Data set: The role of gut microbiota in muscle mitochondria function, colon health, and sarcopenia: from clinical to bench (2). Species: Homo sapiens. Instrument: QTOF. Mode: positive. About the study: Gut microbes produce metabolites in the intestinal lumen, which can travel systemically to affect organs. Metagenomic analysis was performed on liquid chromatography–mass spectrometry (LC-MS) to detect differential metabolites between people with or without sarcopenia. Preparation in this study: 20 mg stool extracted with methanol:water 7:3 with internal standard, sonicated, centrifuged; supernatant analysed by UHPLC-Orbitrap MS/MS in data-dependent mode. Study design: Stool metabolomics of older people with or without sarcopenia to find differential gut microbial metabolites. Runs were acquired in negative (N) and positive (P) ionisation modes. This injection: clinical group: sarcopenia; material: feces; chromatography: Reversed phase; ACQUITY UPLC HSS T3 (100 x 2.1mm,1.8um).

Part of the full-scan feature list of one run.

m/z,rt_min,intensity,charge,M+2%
372.165,1.96,9.2e2,-,-
273.029,1.96,7.1e2,-,-
134.097,1.96,6.2e2,-,-
149.060,1.96,5.6e2,-,-
211.118,1.96,5.6e2,-,-
398.145,1.96,5.0e2,-,-
69.516,1.96,3.6e2,-,-
167.070,1.96,3.2e2,-,-
221.081,1.96,8.6e2,-,-
213.123,1.96,8.5e2,-,-
237.097,1.96,7.1e2,-,-
308.196,1.96,7.1e2,-,-
390.653,1.96,6.2e2,2,-
151.081,1.96,4.2e2,-,-
210.113,1.96,4.2e2,-,-
302.171,1.96,3.7e2,-,-
203.071,1.96,3.5e2,-,-
132.958,1.96,3.3e2,-,-
287.196,1.96,3.2e2,-,-
191.070,1.97,1.5e3,-,-
273.097,1.97,1.1e3,-,-
82.065,1.97,5.9e2,-,-
255.134,1.97,5.8e2,-,-
780.296,1.97,5.2e2,-,-
357.165,1.97,4.6e2,-,-
327.164,1.97,3.8e2,-,-
163.075,1.97,3.7e2,-,-
289.939,1.97,3.5e2,-,-
151.039,1.97,3.3e2,-,-
314.134,1.97,3.2e2,-,-
97.029,1.97,3.2e2,-,-
274.176,1.97,2.9e2,-,-
129.055,1.97,2.7e2,-,-
313.069,1.98,1.4e3,-,-
173.060,1.98,1.0e3,-,-
222.076,1.98,7.5e2,-,-
308.133,1.98,7.5e2,-,-
199.144,1.98,4.3e2,-,-
238.143,1.98,3.5e2,-,-
317.181,1.99,6.2e2,-,-
164.071,1.99,6.0e2,-,-
278.101,1.99,5.0e2,-,-
169.084,1.99,4.6e2,-,-
287.112,1.99,4.2e2,-,-
396.177,1.99,4.2e2,-,-
84.045,1.99,3.6e2,-,-
215.091,1.99,3.1e2,-,-
91.055,1.99,2.8e2,-,-
614.226,1.99,2.8e2,-,-
403.116,2.00,2.6e2,-,-
257.102,2.01,4.7e2,-,-
273.144,2.01,4.2e2,-,-
380.134,2.01,1.2e3,1,-
185.080,2.01,6.0e2,-,-
319.135,2.01,5.8e2,-,-
142.123,2.01,5.1e2,-,-
91.015,2.01,4.1e2,-,-
448.204,2.02,1.4e3,-,-
222.112,2.02,1.4e3,-,-
156.113,2.02,1.0e3,-,-
86.061,2.02,6.4e2,-,-
393.221,2.02,6.1e2,-,-
285.094,2.02,5.6e2,-,-
190.049,2.02,5.0e2,-,-
137.060,2.02,5.0e2,-,-
118.086,2.02,4.8e2,-,-
253.153,2.02,4.3e2,-,-
142.086,2.02,3.9e2,-,-
218.139,2.02,2.8e2,-,-
313.187,2.03,6.0e2,-,-
101.060,2.03,4.4e2,-,-
290.170,2.03,3.2e2,-,-
332.217,2.03,3.1e2,-,-
229.108,2.03,2.7e2,-,-
261.145,2.04,1.4e3,-,-
272.936,2.04,2.4e2,-,-
308.197,2.05,1.1e3,-,-
460.150,2.05,6.6e2,-,-
172.134,2.05,5.0e2,-,-
475.126,2.05,4.6e2,-,-
363.119,2.05,4.5e2,-,-
126.022,2.05,4.1e2,-,-
267.134,2.05,3.1e2,-,-
185.104,2.05,2.6e2,-,-
196.097,2.06,1.1e3,-,-
243.134,2.06,9.1e2,-,-
364.157,2.06,6.8e2,-,-
289.091,2.06,6.6e2,-,-
258.067,2.06,6.4e2,-,-
128.107,2.06,5.7e2,-,-
90.056,2.06,4.9e2,-,-
212.126,2.06,4.1e2,-,-
146.117,2.06,1.3e3,-,-
276.133,2.06,7.1e2,-,-
202.107,2.06,5.4e2,-,-
311.112,2.06,4.4e2,-,-
184.096,2.06,3.0e2,-,-
254.149,2.07,1.1e3,-,-
393.172,2.07,7.6e2,-,-
112.075,2.07,6.9e2,-,-
215.138,2.07,5.6e2,-,-
296.123,2.07,5.2e2,-,-
391.207,2.07,5.1e2,-,-
195.064,2.07,4.2e2,-,-
295.080,2.07,4.0e2,-,-
338.208,2.07,3.8e2,-,-
130.087,2.07,3.8e2,-,-
144.102,2.07,3.6e2,-,-
362.124,2.07,3.0e2,-,-
489.098,2.07,2.9e2,-,-
99.979,2.08,9.1e2,-,-
155.070,2.08,4.0e2,-,-
253.116,2.08,3.7e2,-,-
345.156,2.08,3.5e2,-,-
403.100,2.08,3.5e2,-,-
357.115,2.08,3.4e2,-,-
113.060,2.08,3.1e2,-,-
404.131,2.09,8.1e2,-,-
444.186,2.09,6.3e2,-,-
149.060,2.09,4.2e2,-,-
166.050,2.09,4.1e2,-,-
310.129,2.09,3.0e2,-,-
268.154,2.10,5.8e2,-,-
269.185,2.10,4.6e2,-,-
267.084,2.10,4.3e2,-,-
259.165,2.10,3.6e2,-,-
204.068,2.11,6.7e2,-,-
269.160,2.11,5.7e2,-,-
322.130,2.11,4.1e2,-,-
418.142,2.11,4.0e2,-,-
341.121,2.11,3.7e2,-,-
139.075,2.11,3.1e2,-,-
354.155,2.11,2.5e2,-,-
53.019,2.11,5.0e2,-,-
179.070,2.11,4.3e2,-,-
334.148,2.11,3.7e2,-,-
136.924,2.11,3.6e2,-,-
379.149,2.11,3.1e2,-,-
238.108,2.12,5.1e2,-,-
209.080,2.12,5.0e2,-,-
240.123,2.12,5.0e2,-,-
339.104,2.12,4.8e2,-,-
222.112,2.12,4.1e2,-,-
401.142,2.13,5.8e2,-,-
266.113,2.13,4.4e2,-,-
238.143,2.13,3.4e2,-,-
115.951,2.13,2.9e2,-,-
403.218,2.14,5.5e2,-,-
336.191,2.14,4.9e2,-,-
283.166,2.14,4.4e2,-,-
500.218,2.14,4.0e2,-,-
101.024,2.14,3.9e2,-,-
257.149,2.14,2.6e2,-,-
69.034,2.15,8.9e2,-,-
97.029,2.15,8.5e2,-,-
81.034,2.15,8.4e2,-,-
180.086,2.15,7.6e2,-,-
163.060,2.15,5.2e2,-,-
239.140,2.15,4.4e2,-,-
293.064,2.15,4.3e2,-,-
320.134,2.15,3.7e2,-,-
620.186,2.15,3.2e2,-,-
205.051,2.15,3.2e2,-,-
132.958,2.15,2.7e2,-,-
389.202,2.15,2.5e2,-,-
181.072,2.16,1.3e3,-,-
225.123,2.16,1.2e3,-,-
206.118,2.16,5.4e2,-,-
115.039,2.16,5.0e2,-,-
332.217,2.16,4.2e2,-,-
195.065,2.16,3.8e2,-,-
375.187,2.16,3.7e2,-,-
223.060,2.16,3.4e2,-,-
112.953,2.16,6.1e2,-,-
170.129,2.16,4.2e2,-,-
294.144,2.16,3.5e2,-,-
264.087,2.16,3.0e2,-,-
170.080,2.16,2.5e2,-,-
72.081,2.17,1.3e3,-,-
185.103,2.17,1.1e3,-,-
218.081,2.17,9.4e2,-,-
619.182,2.17,8.5e2,-,-
519.253,2.17,8.1e2,-,-
323.196,2.17,7.3e2,-,-
283.079,2.17,5.3e2,-,-
351.106,2.17,5.1e2,-,-
275.196,2.17,4.2e2,-,-
235.080,2.17,4.2e2,-,-
256.092,2.17,3.1e2,-,-
211.096,2.17,2.8e2,-,-
253.153,2.18,7.6e2,-,-
301.089,2.18,5.0e2,-,-
295.079,2.18,3.2e2,-,-
240.086,2.19,4.1e2,-,-
223.106,2.19,4.0e2,-,-
218.102,2.19,3.5e2,-,-
260.053,2.19,3.4e2,-,-
155.071,2.19,3.3e2,-,-
238.072,2.20,7.1e2,-,-
349.212,2.20,6.3e2,-,-
197.081,2.20,5.8e2,-,-
151.075,2.20,5.1e2,-,-
292.138,2.20,5.0e2,-,-
84.045,2.20,4.8e2,-,-
312.201,2.20,4.5e2,-,-
97.065,2.20,4.3e2,-,-
364.189,2.20,4.2e2,-,-
199.095,2.20,3.4e2,-,-
384.174,2.20,3.3e2,-,-
398.145,2.20,3.3e2,-,-
367.099,2.20,2.7e2,-,-
244.117,2.21,6.3e2,-,-
468.171,2.21,6.2e2,-,-
394.161,2.21,3.4e2,-,-
293.185,2.21,1.3e3,-,-
185.081,2.21,1.2e3,-,-
220.117,2.21,8.9e2,-,-
279.084,2.21,7.8e2,-,-
254.102,2.21,6.1e2,-,-
266.112,2.21,4.9e2,-,-
191.070,2.21,2.9e2,-,-
213.073,2.21,2.7e2,-,-
241.047,2.22,1.2e3,-,-
277.116,2.22,6.9e2,-,-
403.100,2.22,6.5e2,-,-
112.087,2.22,5.6e2,-,-
219.112,2.22,5.4e2,-,-
364.223,2.22,3.3e2,-,-
175.123,2.23,1.3e3,-,-
435.157,2.23,9.5e2,-,-
148.112,2.23,9.2e2,-,-
95.061,2.23,7.2e2,-,-
279.109,2.24,4.4e2,-,-
656.227,2.24,4.0e2,-,-
257.101,2.24,3.9e2,-,-
171.040,2.25,1.4e3,-,-
308.196,2.25,1.2e3,-,-
193.049,2.25,8.2e2,-,-
227.078,2.25,6.4e2,-,-
211.059,2.25,5.2e2,-,-
432.190,2.25,5.0e2,-,-
260.044,2.25,4.5e2,-,-
152.071,2.25,3.9e2,-,-
194.068,2.25,3.6e2,-,-
302.207,2.25,3.2e2,-,-
253.070,2.26,6.0e2,-,-
303.191,2.26,4.9e2,-,-
176.071,2.26,4.2e2,-,-
185.128,2.26,6.9e2,-,-
207.112,2.26,4.6e2,-,-
304.187,2.26,3.5e2,-,-
282.120,2.27,1.4e3,-,-
517.131,2.27,1.0e3,-,-
284.069,2.27,4.0e2,-,-
241.069,2.28,6.1e2,-,-
122.965,2.28,5.3e2,-,-
153.979,2.28,4.0e2,-,-
225.100,2.29,1.2e3,-,-
327.191,2.29,1.2e3,-,-
169.050,2.29,6.1e2,-,-
282.181,2.29,3.4e2,-,-
259.176,2.30,5.5e2,-,-
259.201,2.30,5.4e2,-,-
204.159,2.30,5.1e2,-,-
253.127,2.31,7.0e2,-,-
216.102,2.31,4.8e2,-,-
332.206,2.31,4.5e2,-,-
182.081,2.31,3.7e2,-,-
401.142,2.31,3.5e2,-,-
219.044,2.31,8.6e2,-,-
254.102,2.31,8.1e2,-,-
200.091,2.31,7.7e2,-,-
192.066,2.31,7.7e2,-,-
105.070,2.31,7.1e2,-,-
293.159,2.31,6.1e2,-,-
183.065,2.31,4.0e2,-,-
123.044,2.31,4.0e2,-,-
170.082,2.31,3.9e2,-,-
314.206,2.31,3.5e2,-,-
122.095,2.31,3.3e2,-,-
311.053,2.32,1.2e3,-,-
165.054,2.32,7.0e2,-,-
303.155,2.32,6.5e2,-,-
224.128,2.32,3.7e2,-,-
278.064,2.32,2.7e2,-,-
127.039,2.33,1.4e3,-,-
289.091,2.33,4.8e2,-,-
332.181,2.33,4.7e2,-,-
155.070,2.33,4.6e2,-,-
112.048,2.33,3.6e2,-,-
494.180,2.33,3.4e2,-,-
359.130,2.33,3.0e2,-,-
367.100,2.34,6.9e2,-,-
203.139,2.34,5.3e2,-,-
139.075,2.34,3.5e2,-,-
313.088,2.34,3.5e2,-,-
165.131,2.34,2.9e2,-,-
362.124,2.35,6.6e2,-,-
201.075,2.35,6.5e2,-,-
116.071,2.35,5.0e2,-,-
174.059,2.35,4.4e2,-,-
419.180,2.35,3.7e2,-,-
79.055,2.35,3.0e2,-,-
191.089,2.36,1.2e3,-,-
277.116,2.36,8.4e2,-,-
172.134,2.36,6.7e2,-,-
150.085,2.36,6.4e2,-,-
617.167,2.36,4.5e2,-,-
341.121,2.36,4.2e2,-,-
91.015,2.36,3.5e2,-,-
170.154,2.36,3.3e2,-,-
164.123,2.36,3.1e2,-,-
327.106,2.36,3.1e2,-,-
223.058,2.36,1.3e3,-,-
251.175,2.36,9.1e2,-,-
354.189,2.36,4.8e2,-,-
394.161,2.36,4.3e2,-,-
499.140,2.36,3.8e2,-,-
113.060,2.36,3.0e2,-,-
506.165,2.36,2.9e2,-,-
156.978,2.36,2.6e2,-,-
283.115,2.36,2.5e2,-,-
252.087,2.36,2.5e2,-,-
206.056,2.37,1.3e3,-,-
136.040,2.37,6.4e2,-,-
337.177,2.37,6.1e2,-,-
323.197,2.37,4.7e2,-,-
267.131,2.38,1.2e3,-,-
276.037,2.38,6.7e2,-,-
146.061,2.38,6.6e2,-,-
450.160,2.38,6.2e2,-,-
318.106,2.38,5.2e2,-,-
379.099,2.38,4.4e2,-,-
133.086,2.38,3.8e2,-,-
384.175,2.38,3.3e2,-,-
277.106,2.39,1.1e3,-,-
425.191,2.39,9.0e2,1,-
256.176,2.39,7.5e2,-,-
380.108,2.39,6.9e2,-,-
310.129,2.39,6.3e2,-,-
218.081,2.39,6.1e2,-,-
200.071,2.39,5.2e2,-,-
283.079,2.39,3.9e2,-,-
98.962,2.39,3.0e2,-,-
401.084,2.40,1.1e3,-,-
266.113,2.40,7.2e2,-,-
139.039,2.40,5.3e2,-,-
321.166,2.40,4.5e2,-,-
89.060,2.40,4.2e2,-,-
144.081,2.40,3.0e2,-,-
136.923,2.40,2.9e2,-,-
185.012,2.41,9.0e2,-,-
146.117,2.41,8.8e2,-,-
204.159,2.41,4.5e2,-,-
172.988,2.41,4.4e2,-,-
195.064,2.41,3.6e2,-,-
293.150,2.42,1.0e3,-,-
244.069,2.42,7.7e2,-,-
152.071,2.43,6.3e2,-,-
119.073,2.43,6.0e2,-,-
118.066,2.43,5.4e2,-,-
656.227,2.43,4.6e2,-,-
91.055,2.43,4.5e2,-,-
141.007,2.43,4.1e2,-,-
85.029,2.43,3.7e2,-,-
287.269,2.44,7.7e2,-,-
207.064,2.44,5.3e2,-,-
287.233,2.44,3.9e2,-,-
320.197,2.44,2.8e2,-,-
267.084,2.44,2.5e2,-,-
252.159,2.45,7.0e2,-,-
439.119,2.45,3.6e2,-,-
177.948,2.45,3.6e2,-,-
197.079,2.45,3.4e2,-,-
264.159,2.45,3.1e2,-,-
197.117,2.45,2.6e2,-,-
293.063,2.46,1.1e3,-,-
296.197,2.46,8.3e2,-,-
293.185,2.46,7.8e2,-,-
362.123,2.46,4.7e2,-,-
281.100,2.46,3.6e2,-,-
271.081,2.46,1.4e3,-,-
263.139,2.46,8.2e2,-,-
290.102,2.46,5.6e2,-,-
97.065,2.46,3.6e2,-,-
339.104,2.46,3.0e2,-,-
321.155,2.47,1.4e3,-,-
127.039,2.47,1.3e3,-,-
253.070,2.47,4.3e2,-,-
124.051,2.47,3.9e2,-,-
183.065,2.47,3.5e2,-,-
275.053,2.47,3.4e2,-,-
454.190,2.48,1.4e3,-,-
270.108,2.48,1.3e3,-,-
475.121,2.48,1.1e3,-,-
144.048,2.48,9.5e2,-,-
199.095,2.48,4.4e2,-,-
474.139,2.48,3.5e2,-,-
179.070,2.48,3.1e2,-,-
153.054,2.48,2.9e2,-,-
